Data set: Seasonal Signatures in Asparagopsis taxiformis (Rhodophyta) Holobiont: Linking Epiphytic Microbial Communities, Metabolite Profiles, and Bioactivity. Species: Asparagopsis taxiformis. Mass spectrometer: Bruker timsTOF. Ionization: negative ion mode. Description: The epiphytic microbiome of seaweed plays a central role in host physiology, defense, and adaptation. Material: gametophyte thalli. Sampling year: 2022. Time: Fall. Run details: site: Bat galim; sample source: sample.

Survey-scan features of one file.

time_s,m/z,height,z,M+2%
825,461.1146,2.4e3,-,-
826,612.7967,1.6e3,-,-
827,184.9681,1.4e3,-,-
829,500.8155,2.5e3,-,-
829,718.3150,1.2e3,-,-
830,522.8078,1.2e3,-,-
831,244.8752,2.1e3,-,-
831,166.9575,1.9e3,-,-
831,118.9519,1.7e3,-,-
831,284.8675,1.2e3,-,-
833,392.8558,1.6e3,-,-
833,458.8279,1.4e3,-,-
834,178.9033,1.8e3,-,-
837,328.1691,2.1e3,-,-
837,138.9106,1.8e3,-,-
839,116.9722,1.3e3,-,-
840,171.1390,2.0e3,-,-
844,286.8914,1.9e3,-,-
848,119.9473,1.5e3,-,-
850,339.2012,2.3e3,-,-
856,366.1662,2.3e3,-,-
860,116.9725,1.4e3,-,-
861,307.1962,1.5e3,-,-
861,654.6044,1.3e3,-,-
862,343.2679,1.5e3,-,-
862,367.1638,1.5e3,-,-
863,419.1518,2.4e3,-,-
863,443.1423,1.9e3,-,-
863,973.3858,1.8e3,-,-
863,172.8432,1.4e3,-,-
863,100.9336,1.3e3,-,-
864,453.2713,2.5e3,-,-
864,937.4093,2.4e3,1,51
864,467.2314,2.3e3,-,-
864,836.5612,1.2e3,-,-
865,997.4293,1.7e3,-,-
865,489.2685,1.3e3,-,-
866,208.9085,1.9e3,-,-
866,702.5973,1.4e3,-,-
866,186.8609,1.4e3,-,-
